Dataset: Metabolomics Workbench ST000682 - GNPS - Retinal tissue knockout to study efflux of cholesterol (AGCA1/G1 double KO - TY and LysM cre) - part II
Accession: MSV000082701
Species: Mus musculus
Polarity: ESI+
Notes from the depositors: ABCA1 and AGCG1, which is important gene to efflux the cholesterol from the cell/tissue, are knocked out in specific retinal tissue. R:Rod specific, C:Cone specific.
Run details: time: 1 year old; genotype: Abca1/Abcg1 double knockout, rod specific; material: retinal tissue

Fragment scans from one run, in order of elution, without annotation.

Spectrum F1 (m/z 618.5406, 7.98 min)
| m/z | rel. int. |
|---|---|
| 301.1406 | 999 |
| 361.2725 | 59 |
| 391.2891 | 73 |
| 478.3876 | 140 |
| 577.5183 | 321 |
| 579.2947 | 104 |
| 579.5328 | 199 |

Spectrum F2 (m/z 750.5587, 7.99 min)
| m/z | rel. int. |
|---|---|
| 88.1130 | 83 |
| 496.2715 | 24 |
| 552.3325 | 25 |
| 579.5338 | 999 |
| 608.4053 | 25 |
| 664.4576 | 134 |
| 667.5279 | 871 |
| 668.5273 | 120 |
| 678.6406 | 35 |
| 681.6690 | 25 |
| 694.5414 | 236 |
| 750.5577 | 694 |

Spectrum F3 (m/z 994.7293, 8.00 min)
| m/z | rel. int. |
|---|---|
| 184.0717 | 142 |
| 579.5274 | 161 |
| 641.5922 | 13 |
| 651.5338 | 285 |
| 664.4557 | 21 |
| 667.5209 | 170 |
| 668.5306 | 38 |
| 668.5565 | 12 |
| 694.5412 | 37 |
| 750.5571 | 189 |
| 782.5760 | 148 |
| 836.5638 | 381 |
| 836.6876 | 27 |
| 994.7252 | 999 |

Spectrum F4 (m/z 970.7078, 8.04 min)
| m/z | rel. int. |
|---|---|
| 184.0725 | 51 |
| 361.2738 | 158 |
| 389.3039 | 111 |
| 392.2929 | 129 |
| 417.3351 | 94 |
| 420.3258 | 55 |
| 484.2858 | 22 |
| 611.5446 | 77 |
| 643.5769 | 43 |
| 667.6040 | 62 |
| 732.5886 | 127 |
| 752.5555 | 420 |
| 808.6204 | 999 |
| 970.7214 | 431 |

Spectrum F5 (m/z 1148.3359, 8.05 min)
| m/z | rel. int. |
|---|---|
| 184.0727 | 68 |
| 361.2765 | 73 |
| 389.3049 | 54 |
| 392.2922 | 64 |
| 417.3337 | 42 |
| 611.5396 | 44 |
| 643.5244 | 31 |
| 667.6084 | 37 |
| 732.5939 | 72 |
| 752.5587 | 319 |
| 808.6240 | 822 |
| 970.5441 | 28 |
| 970.7249 | 999 |
| 1148.3269 | 112 |

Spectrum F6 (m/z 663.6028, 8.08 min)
| m/z | rel. int. |
|---|---|
| 203.1786 | 94 |
| 269.2265 | 116 |
| 287.2374 | 200 |
| 288.2400 | 158 |
| 341.3055 | 999 |
| 342.3091 | 842 |
| 361.2737 | 190 |
| 362.2775 | 188 |
| 495.2650 | 95 |
| 551.3265 | 89 |
| 607.3874 | 120 |
| 627.5356 | 93 |
| 628.5385 | 553 |
| 646.5486 | 695 |

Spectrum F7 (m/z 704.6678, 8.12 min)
| m/z | rel. int. |
|---|---|
| 59.0622 | 32 |
| 628.6031 | 126 |
| 646.6118 | 34 |
| 668.5928 | 999 |
| 704.6638 | 184 |

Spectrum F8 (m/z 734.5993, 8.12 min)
| m/z | rel. int. |
|---|---|
| 184.0726 | 595 |
| 313.2758 | 27 |
| 593.5867 | 219 |
| 628.6016 | 145 |
| 646.6055 | 34 |
| 668.5112 | 166 |
| 668.5906 | 999 |
| 704.5867 | 137 |
| 704.6647 | 421 |

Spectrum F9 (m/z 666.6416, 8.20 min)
| m/z | rel. int. |
|---|---|
| 264.2660 | 79 |
| 364.2909 | 63 |
| 366.2645 | 86 |
| 413.2666 | 999 |
| 590.5905 | 182 |
| 593.5965 | 161 |
| 608.3907 | 49 |
| 608.5962 | 69 |
| 622.6171 | 229 |
| 631.5499 | 74 |
| 640.6202 | 529 |
| 648.6321 | 119 |
| 649.5651 | 59 |
| 666.6334 | 576 |

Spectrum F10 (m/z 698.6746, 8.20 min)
| m/z | rel. int. |
|---|---|
| 264.2684 | 98 |
| 342.3088 | 138 |
| 364.2931 | 104 |
| 366.2607 | 97 |
| 413.2672 | 959 |
| 590.5977 | 185 |
| 593.5882 | 104 |
| 622.6097 | 194 |
| 631.5622 | 188 |
| 640.6237 | 689 |
| 648.6191 | 109 |
| 649.5742 | 179 |
| 666.6387 | 999 |
| 698.6714 | 173 |

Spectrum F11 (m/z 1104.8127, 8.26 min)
| m/z | rel. int. |
|---|---|
| 184.0724 | 52 |
| 885.6767 | 39 |
| 1009.6691 | 51 |
| 1046.7543 | 999 |
| 1068.7415 | 119 |
| 1104.8091 | 448 |

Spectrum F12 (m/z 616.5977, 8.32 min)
| m/z | rel. int. |
|---|---|
| 313.2732 | 428 |
| 314.2769 | 160 |
| 315.2800 | 92 |
| 327.2898 | 69 |
| 328.2923 | 24 |
| 341.3041 | 440 |
| 342.3087 | 149 |
| 343.3098 | 108 |
| 579.5345 | 999 |
| 581.5381 | 692 |
| 597.5463 | 37 |
| 599.5520 | 38 |
| 614.5710 | 224 |
